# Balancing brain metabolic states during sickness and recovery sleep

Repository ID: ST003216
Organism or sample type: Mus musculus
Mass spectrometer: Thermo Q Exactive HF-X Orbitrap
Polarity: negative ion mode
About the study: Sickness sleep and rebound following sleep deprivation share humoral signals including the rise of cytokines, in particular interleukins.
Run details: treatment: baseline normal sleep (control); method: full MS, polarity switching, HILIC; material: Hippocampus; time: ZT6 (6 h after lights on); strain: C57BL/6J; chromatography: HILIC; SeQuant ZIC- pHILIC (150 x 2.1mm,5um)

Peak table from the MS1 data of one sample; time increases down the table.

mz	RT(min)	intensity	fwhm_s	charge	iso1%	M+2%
103.9988	2.97	4.6e5	7	-	-	-
145.0141	2.97	4.6e5	4	-	-	-
251.1039	2.97	4.6e5	3	-	-	-
231.1349	2.97	4.5e5	4	-	-	-
316.1399	2.97	4.4e5	3	-	-	-
201.1245	2.97	4.3e5	4	-	-	-
133.0869	2.97	4.2e5	6	-	-	-
144.0665	2.97	4.0e5	4	-	-	-
112.0403	2.97	3.9e5	21	-	-	-
185.0454	2.97	3.7e5	6	-	-	-
437.0739	2.97	3.6e5	3	-	-	-
112.0151	2.97	3.6e5	21	-	-	-
159.1025	2.97	3.3e5	6	-	-	-
114.0559	2.97	3.3e5	4	-	-	-
127.0399	2.97	3.2e5	13	-	-	-
143.1076	2.98	3.0e6	10	-	-	-
151.0512	2.98	1.5e6	4	-	-	-
432.1808	2.98	1.3e6	6	-	-	-
88.0404	2.98	9.2e5	13	-	-	-
474.1915	2.98	4.0e5	3	-	-	-
917.4794	3.00	3.8e5	8	1	69	-
378.2412	3.02	9.9e5	7	1	18	-
96.9695	3.04	1.9e6	86	-	-	-
186.0454	3.04	4.3e5	4	-	-	-
93.0344	3.06	4.1e6	13	-	-	-
143.1076	3.06	3.3e6	4	-	-	-
129.0920	3.06	2.5e6	8	-	-	-
166.0178	3.08	4.1e6	7	-	-	-
89.0174	3.08	3.6e6	9	-	-	-
91.0289	3.08	2.7e6	4	-	-	-
96.9773	3.10	4.6e5	65	-	-	-
89.0316	3.11	2.2e6	6	-	-	-
187.0418	3.11	1.9e6	9	-	-	-
89.0390	3.11	4.1e5	8	-	-	-
121.0293	3.13	4.3e6	12	-	-	-
115.0763	3.15	4.6e6	16	-	-	-
87.0451	3.15	3.4e6	9	-	-	-
146.0821	3.15	5.0e5	19	-	-	-
143.1075	3.17	3.3e6	39	-	-	-
89.0311	3.19	3.9e6	4	-	-	-
129.0919	3.19	2.5e6	8	-	-	-
429.1908	3.19	3.5e5	18	1	20	-
219.1066	3.21	2.2e6	22	-	-	-
73.0294	3.21	2.0e6	11	-	-	-
309.1124	3.21	4.7e5	18	-	-	-
241.2172	3.21	3.9e5	70	-	-	-
89.0174	3.23	4.2e6	10	-	-	-
89.0315	3.23	4.1e6	4	-	-	-
187.0417	3.25	3.5e6	3	-	-	-
84.0090	3.25	9.0e5	7	-	-	-
75.0087	3.26	1.1e6	16	-	-	-
87.0451	3.28	3.8e6	13	-	-	-
129.0191	3.28	3.5e6	36	-	-	-
129.0919	3.28	2.6e6	35	-	-	-
294.9932	3.28	3.1e5	9	-	-	-
353.1451	3.32	8.8e5	10	1	21	-
115.0762	3.34	4.8e6	31	-	-	-
145.0518	3.36	6.2e5	7	-	-	-
163.0624	3.36	5.9e5	10	-	-	-
109.0405	3.38	1.5e6	13	-	-	-
136.0514	3.38	6.7e5	6	-	-	-
121.0518	3.38	4.7e5	10	-	-	-
150.0670	3.38	4.3e5	7	-	-	-
105.0456	3.38	3.5e5	11	-	-	-
73.0294	3.41	1.8e6	9	-	-	-
89.0168	3.43	2.9e6	6	-	-	-
89.2693	3.45	1.2e6	4	-	-	-
236.0046	3.45	5.5e5	20	-	-	-
80.9746	3.45	4.6e5	196	-	-	-
273.0761	3.45	3.8e5	13	-	-	-
220.1467	3.47	5.7e5	287	-	-	-
377.1419	3.49	3.5e5	17	-	-	-
89.0268	3.53	4.1e6	4	-	-	-
87.0452	3.53	3.5e6	21	-	-	-
89.0279	3.53	2.3e6	19	-	-	-
270.9753	3.54	6.0e5	17	-	-	-
263.0406	3.54	5.2e5	22	-	-	-
238.9236	3.54	3.3e5	20	-	-	-
88.7801	3.62	2.1e6	11	-	-	-
89.2694	3.62	2.0e6	10	-	-	-
109.0405	3.62	1.5e6	4	-	-	-
179.0558	3.64	1.4e6	15	-	-	-
377.0404	3.64	8.1e5	13	-	-	-
160.0613	3.66	9.4e5	10	-	-	-
221.0120	3.66	7.4e5	17	-	-	-
117.0556	3.66	3.9e5	160	-	-	-
289.0370	3.69	6.3e5	25	-	-	-
178.0177	3.71	1.2e6	11	-	-	-
94.0378	3.71	3.2e5	295	-	-	-
138.0195	3.73	3.3e6	53	-	-	-
89.0288	3.73	2.1e6	4	-	-	-
223.1185	3.73	7.3e5	11	-	-	-
134.0470	3.75	3.5e6	7	-	-	-
174.0405	3.75	1.9e6	7	-	-	-
182.0537	3.75	9.1e5	10	-	-	-
130.0507	3.75	4.6e5	18	-	-	-
169.0868	3.75	4.0e5	202	-	-	-
143.1075	3.77	3.4e6	3	-	-	-
219.1752	3.77	3.3e6	35	-	-	-
87.0451	3.79	3.9e6	36	-	-	-
